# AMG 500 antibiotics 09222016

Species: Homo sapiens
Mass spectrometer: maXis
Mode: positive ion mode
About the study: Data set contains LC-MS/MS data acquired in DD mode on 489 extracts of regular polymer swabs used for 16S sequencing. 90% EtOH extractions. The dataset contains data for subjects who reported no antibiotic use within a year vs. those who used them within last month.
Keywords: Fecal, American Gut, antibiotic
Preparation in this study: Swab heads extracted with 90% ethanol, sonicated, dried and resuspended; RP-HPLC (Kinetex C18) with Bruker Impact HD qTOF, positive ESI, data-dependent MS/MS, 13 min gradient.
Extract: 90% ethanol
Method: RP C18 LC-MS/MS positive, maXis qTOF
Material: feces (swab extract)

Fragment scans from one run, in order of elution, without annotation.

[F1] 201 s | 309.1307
79.057 12
81.073 10
95.085 9
115.952 5
116.986 8
117.089 9
122.055 7
123.077 10
123.117 11
125.137 11
127.075 8
133.067 8
141.009 7
160.003 10
167.141 12
172.089 5
182.184 10
193.084 7
194.078 9
195.158 7
196.071 19
218.127 13
233.161 11
249.108 15
249.138 15
251.131 7
275.204 11
291.179 5
302.193 6
307.172 8
307.198 15
307.232 8
309.135 100

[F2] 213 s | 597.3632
91.054 8
100.086 2
107.083 2
109.069 2
117.092 8
119.087 4
120.080 7
121.087 4
124.079 2
126.094 5
131.073 2
133.087 5
134.092 4
136.073 3
138.094 4
177.109 5
178.085 3
180.101 100
181.105 11
183.078 4
183.179 3
191.180 3
260.219 2
264.165 2
271.146 2
281.161 3
285.161 2
299.171 5
301.183 3
305.184 32
306.185 4
317.177 15
329.158 2
340.191 3
595.276 3
595.342 9

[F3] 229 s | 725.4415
115.054 1
131.086 1
159.120 1
335.217 2
355.264 1
356.260 1
391.285 2
392.286 3
411.250 12
412.251 4
413.267 100
414.268 20
415.280 4
416.284 1
424.179 1
425.226 1
431.275 3
432.287 1
569.307 1
700.339 2
723.328 2

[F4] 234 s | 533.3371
79.053 2
85.064 2
85.101 1
91.053 2
93.068 3
98.984 100
106.071 2
116.994 10
118.088 2
119.086 10
133.065 2
133.099 6
134.108 2
135.117 3
136.078 1
142.091 2
147.118 4
149.131 1
153.089 2
160.089 2
175.146 5
176.152 1
177.117 2
189.162 2
191.115 2
215.183 4
230.212 2
231.172 2
235.171 2
273.188 1
291.190 2
351.219 3
387.103 2
415.228 2
531.324 2
531.361 2

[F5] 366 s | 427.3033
81.071 2
109.102 1
117.090 1
128.060 1
133.101 1
145.104 1
147.071 2
155.111 1
160.116 2
172.120 1
192.091 1
198.147 2
207.174 2
208.143 2
217.170 2
219.215 1
221.131 2
252.202 1
273.132 2
287.241 2
307.257 2
324.325 2
363.288 1
365.299 1
366.312 2
374.241 1
377.857 1
387.267 3
391.338 2
409.348 1
410.333 1
411.342 1
425.172 1
425.289 12
427.303 100

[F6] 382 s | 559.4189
89.060 1
283.262 1
319.135 1
499.361 1
557.367 12
559.419 100

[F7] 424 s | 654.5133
81.071 1
89.061 3
133.084 4
177.108 2
221.135 1
283.265 1
311.295 100
312.298 23
313.299 2
375.200 1
415.357 1
443.369 1
593.462 3
594.461 1
637.486 3
654.518 6

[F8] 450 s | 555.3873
89.061 1
133.088 1
177.112 1
312.303 1
313.303 1
509.382 1
535.458 1
536.461 1
555.388 100

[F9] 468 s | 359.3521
83.086 7
85.099 9
86.106 9
87.027 9
89.062 59
107.071 100
111.102 11
113.131 10
121.104 15
124.123 15
127.148 6
131.046 8
143.082 7
149.086 7
161.114 10
177.125 5
177.164 7
188.146 6
211.235 6
234.144 11
297.274 7
357.223 8
357.285 20
357.325 33

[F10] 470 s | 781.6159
81.071 2
95.083 1
98.982 1
105.071 1
115.075 1
117.090 1
121.100 1
123.120 1
133.083 1
161.127 1
175.130 1
184.077 1
256.243 1
283.233 1
283.262 2
284.267 2
285.265 1
309.274 1
311.289 1
418.323 1
424.281 1
525.377 1
654.140 1
659.486 1
662.002 1
693.982 1
778.649 1
779.515 2
781.616 100

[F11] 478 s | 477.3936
81.071 2
95.086 3
97.102 2
98.984 100
116.994 11
119.087 1
121.101 1
123.081 1
133.104 1
137.132 3
161.132 7
179.143 11
180.146 1
197.154 2
263.237 2
267.171 3

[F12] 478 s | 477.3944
85.101 1
95.087 2
98.985 100
109.102 1
116.995 10
119.086 2
135.117 2
137.134 2
161.132 6
179.143 11
180.148 2
267.171 4

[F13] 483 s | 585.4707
79.056 1
81.062 1
82.056 1
98.107 1
101.096 1
111.078 1
133.083 2
134.057 1
135.103 1
145.102 1
155.088 1
161.093 1
173.073 1
175.150 1
179.119 1
181.199 1
185.129 1
197.099 1
203.094 1
235.164 1
265.162 1
271.121 1
355.310 1
379.338 1
401.363 1
466.413 1
526.552 1
532.349 1
562.038 1
564.521 1
570.524 1
582.513 1
583.418 21
583.513 1
583.649 1
585.471 100

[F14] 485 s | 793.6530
87.045 1
97.065 1
99.045 1
105.068 2
111.083 1
116.073 1
117.094 3
125.094 1
143.106 1
145.099 2
156.101 1
157.101 1
170.082 1
173.118 1
173.155 1
194.117 1
205.161 1
206.128 1
213.127 1
235.179 1
311.302 4
312.300 3
338.238 1
357.310 2
370.352 1
402.363 1
403.860 1
449.400 2
492.600 1
529.349 1
678.511 1
682.490 1
789.627 1
791.574 3
791.636 2
793.654 100

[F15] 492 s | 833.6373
111.121 1
115.078 1
116.994 1
117.090 1
123.113 1
125.094 1
133.086 1
145.121 1
157.121 1
173.135 1
183.220 1
219.120 1
220.179 1
267.171 1
283.266 2
297.282 1
309.279 2
311.296 4
312.297 1
395.337 3
396.339 1
397.349 5
398.343 1
399.366 2
496.052 1
596.474 1
633.524 1
656.503 1
711.612 1
715.507 1
776.552 1
829.681 3
830.686 3
831.643 2
831.707 1
833.636 100

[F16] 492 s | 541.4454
89.060 1
95.086 2
97.101 3
107.079 1
109.101 3
113.134 2
121.101 2
125.096 1
142.027 2
144.094 2
145.093 1
157.096 2
162.085 2
169.196 2
176.067 1
202.076 1
240.239 2
252.270 2
281.103 2
283.279 2
288.294 2
311.292 3
338.306 1
349.308 2
384.258 1
412.423 1
419.391 2
462.388 2
488.492 2
491.748 2
506.506 2
507.515 1
524.504 2
538.430 1
538.513 1
541.443 100

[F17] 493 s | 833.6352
85.102 2
87.046 1
89.058 3
107.084 2
116.991 1
117.090 1
131.084 1
145.103 1
154.084 1
177.108 2
187.152 1
191.181 1
239.144 2
283.262 5
297.280 1
307.278 1
309.278 4
310.281 2
311.292 10
312.299 2
313.302 1
339.318 1
395.341 2
396.337 2
397.350 9
398.354 2
399.370 4
400.364 1
557.391 1
715.520 2
716.504 1
829.680 5
830.680 4
831.628 2
831.718 2
833.636 100

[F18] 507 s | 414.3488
83.083 4
95.087 7
99.118 4
107.048 6
110.106 3
115.075 4
123.081 14
135.080 10
135.116 4
137.141 3
143.085 3
143.103 4
145.100 4
149.098 5
150.066 15
151.075 100
159.111 4
163.111 5
174.099 6
175.084 4
175.114 4
177.091 7
185.135 4
187.077 4
191.109 27
195.120 3
203.113 4
205.111 7
217.122 5
245.189 3
259.147 3
395.368 8
411.456 4
412.319 4
412.361 19
414.348 76

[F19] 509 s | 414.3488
90.050 2
91.053 2
94.081 3
109.056 2
116.062 2
117.093 2
122.076 3
123.078 4
123.119 3
124.084 4
131.085 2
149.155 3
150.065 5
151.076 100
152.081 10
159.117 2
161.057 4
164.082 4
165.094 5
173.096 3
176.081 2
177.087 8
190.095 3
191.105 15
201.091 2
205.123 4
206.137 3
217.104 2
218.112 3
218.183 3
245.232 2
269.227 4
395.378 8
412.323 4
412.372 13
414.351 70

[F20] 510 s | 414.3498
95.087 5
97.101 5
98.069 4
109.100 3
111.119 3
123.079 7
124.086 4
124.116 3
133.087 4
135.028 3
135.082 3
136.044 3
138.069 3
150.066 13
151.076 100
152.078 16
164.088 3
165.088 8
173.132 5
177.090 6
185.132 4
189.082 3
191.106 25
191.143 3
192.945 3
193.150 3
193.196 3
204.112 3
205.123 15
239.146 4
320.224 3
395.338 3
397.343 4
412.322 5
412.373 20
414.350 90

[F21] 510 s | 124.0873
83.059 14
124.087 100

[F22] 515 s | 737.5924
108.086 1
117.093 1
131.084 1
146.111 1
166.124 1
175.130 1
199.168 1
200.172 1
283.265 6
284.271 2
309.275 1
481.354 1
734.741 1
735.478 1
735.540 2
735.635 1
737.592 100

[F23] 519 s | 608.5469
79.057 9
83.090 11
89.061 21
91.057 20
97.101 15
101.096 9
103.039 10
109.101 12
133.088 12
138.131 10
145.103 17
145.120 20
183.213 9
189.150 10
199.143 10
203.104 9
255.235 14
260.239 11
265.159 12
281.241 14
299.303 12
311.285 9
327.192 10
328.244 9
339.227 9
341.336 14
385.366 11
474.489 10
536.455 14
590.386 9
591.516 25
592.505 10
593.580 11
605.431 11
605.531 12
608.550 100

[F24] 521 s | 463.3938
91.019 1
95.086 2
98.985 100
116.995 12
119.093 1
123.114 2
127.056 1
147.117 1
155.146 1
156.096 1
157.028 1
159.118 1
243.121 1
267.183 2
268.185 1
311.286 2
312.275 1
460.375 2
461.383 14
463.391 7

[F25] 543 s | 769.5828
87.049 2
87.081 2
99.082 2
115.075 3
134.108 2
141.046 2
149.132 2
182.091 2
199.169 4
200.168 2
227.205 5
253.217 2
264.268 2
265.017 2
265.251 2
269.248 5
283.262 7
284.270 3
289.095 2
297.280 6
301.276 2
307.261 2
309.282 8
311.293 10
312.301 2
322.742 2
331.239 2
360.251 2
367.341 2
369.176 2
370.289 2
375.308 2
410.414 2
485.340 2
767.608 2
769.583 100

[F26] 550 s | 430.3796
81.071 1
85.102 2
119.087 1
121.066 5
122.072 2
135.079 1
136.087 3
137.097 8
149.097 4
162.066 1
163.111 9
164.083 14
165.091 86
166.095 6
167.097 1
175.113 1
176.083 2
177.090 6
177.126 1
187.112 1
191.107 4
192.113 1
201.128 1
205.121 8
206.127 2
215.141 2
219.138 4
233.153 2
275.200 3
289.214 2
303.232 2
317.242 1
373.307 2
401.341 1
411.362 2
430.380 100

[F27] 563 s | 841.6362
255.230 2
256.237 3
257.242 1
283.260 5
284.225 1
284.265 2
311.291 1
585.394 1
696.465 1
837.684 2
838.587 1
838.696 1
839.605 1
839.666 2
841.638 100

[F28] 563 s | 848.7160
77.062 2
92.080 2
101.053 1
117.097 2
155.039 2
186.126 2
282.986 1
283.263 100
284.266 9
285.266 3
311.293 90
312.300 24
313.291 2
325.221 2
398.080 1
415.337 1
443.373 2
569.405 3
597.432 4
707.296 2
749.306 2
808.002 3
810.941 2
844.641 10
844.956 1
845.635 6
848.720 41

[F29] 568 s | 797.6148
109.104 1
177.088 1
195.110 1
255.230 3
256.232 1
264.202 1
283.261 2
284.262 1
312.309 1
569.403 1
627.468 1
709.599 1
714.572 1
793.674 1
794.359 1
795.643 3
796.064 1
797.613 100

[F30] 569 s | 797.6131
76.072 1
113.069 1
131.160 1
135.113 1
139.108 1
227.201 2
238.150 1
255.228 1
256.241 1
283.262 2
284.270 2
287.140 1
313.312 1
495.263 1
540.546 1
541.369 1
559.460 1
569.416 1
600.564 1
618.583 1
635.438 1
636.450 1
715.751 1
747.484 1
786.410 1
787.635 1
789.785 1
793.662 1
794.497 1
794.937 1
795.159 1
795.535 1
795.636 4
797.612 100

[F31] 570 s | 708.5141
147.119 9
177.114 5
251.049 6
255.235 7
257.245 6
280.260 7
281.159 6
283.261 14
284.265 5
326.997 5
327.078 43
339.326 5
363.164 6
383.144 11
384.115 5
412.305 5
439.198 41
440.196 13
466.319 5
480.673 7
495.266 70
496.272 27
497.283 7
498.290 6
551.328 26
553.339 8
607.395 16
609.400 11
663.325 6
663.454 100
664.463 60
665.467 9
666.453 6
687.463 7
705.432 11
708.507 17

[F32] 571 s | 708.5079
79.057 12
89.057 10
111.118 8
147.116 14
161.101 9
176.128 8
214.125 11
217.178 9
246.134 10
251.046 28
312.297 10
327.077 34
338.300 9
383.142 21
384.149 22
439.201 78
441.202 14
442.223 8
456.246 9
495.258 74
495.526 13
496.268 22
497.272 10
552.329 8
607.399 19
608.423 10
609.373 9
610.416 10
663.453 100
664.455 50
665.441 14
665.481 10
688.459 15
705.513 14
706.437 9
706.578 13

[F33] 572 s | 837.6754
117.095 1
125.083 1
127.143 1
136.127 1
171.011 1
174.145 1
255.237 2
269.249 1
275.202 1
278.099 2
283.261 3
284.254 1
304.142 1
309.272 1
311.292 3
312.293 2
316.308 1
339.326 1
539.542 1
554.416 1
618.816 1
679.483 1
820.543 1
833.730 1
834.552 1
834.725 3
835.598 2
835.985 1
837.678 100

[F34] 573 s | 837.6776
136.058 1
269.244 1
283.275 1
311.293 2
312.296 1
314.303 1
371.203 1
418.264 1
471.369 1
495.252 1
553.406 2
557.378 1
586.481 1
702.402 1
705.507 1
824.078 1
833.284 2
833.729 1
834.748 1
835.585 2
837.676 100

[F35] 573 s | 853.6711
136.084 3
225.114 2
245.936 2
247.990 2
269.239 6
283.258 5
284.264 2
297.276 2
307.268 2
309.277 2
312.001 2
312.817 2
357.197 1
422.255 2
458.281 1
569.413 1
588.430 2
597.440 2
646.953 1
716.124 3
806.536 1
808.001 1
836.418 2
840.720 1
844.889 2
849.642 4
849.723 3
849.771 2
850.447 1
850.535 2
850.635 13
851.591 2
851.656 5
851.709 2
852.124 2
853.669 100

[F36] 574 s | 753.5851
83.088 1
99.082 1
109.074 1
119.088 1
123.117 1
171.062 1
227.197 1
255.215 1
284.241 1
402.748 1
409.198 1
496.275 1
497.358 1
525.372 1
585.498 1
599.868 1
735.605 1
739.585 1
749.641 1
750.526 1
750.667 1
750.959 1
751.599 3
751.708 1
753.581 100

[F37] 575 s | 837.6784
89.058 1
128.077 1
133.086 1
174.126 1
177.170 1
283.262 1
284.265 1
309.276 1
311.295 2
312.262 1
312.293 1
313.308 1
416.373 1
553.411 1
833.458 1
834.723 1
835.570 1
837.677 100

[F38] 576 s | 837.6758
87.042 1
175.135 1
255.227 1
256.237 1
269.248 1
283.263 1
311.294 5
312.294 2
339.334 2
417.369 1
438.155 1
476.341 1
527.394 1
613.427 1
833.699 1
834.189 1
834.717 1
835.353 1
835.491 1
835.609 1
837.677 100

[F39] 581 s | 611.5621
93.072 4
97.095 3
109.103 6
111.123 8
125.131 3
139.115 4
149.130 7
150.136 4
151.151 5
157.124 6
165.165 3
167.147 3
177.171 4
181.166 4
185.157 11
199.169 5
200.206 4
217.187 4
227.206 4
231.193 4
247.241 23
263.231 4
265.251 65
265.287 5
266.258 11
283.265 33
284.262 10
299.260 5
300.258 5
311.296 100
312.294 17
314.287 4
328.233 5
425.371 3
591.576 5
609.383 3

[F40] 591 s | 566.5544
80.102 3
82.064 3
83.069 3
95.068 2
95.084 2
119.082 2
121.104 4
189.159 3
191.168 3
203.071 2
236.234 5
237.245 3
248.039 3
252.268 12
253.272 3
254.263 5
263.836 2
264.270 100
265.272 19
265.848 2
282.276 26
284.305 3
292.303 2
293.299 3
298.308 3
370.353 2
518.543 2
529.767 2
530.541 9
531.522 3
548.212 2
548.546 31
548.593 4
549.551 3
550.560 2
564.531 2
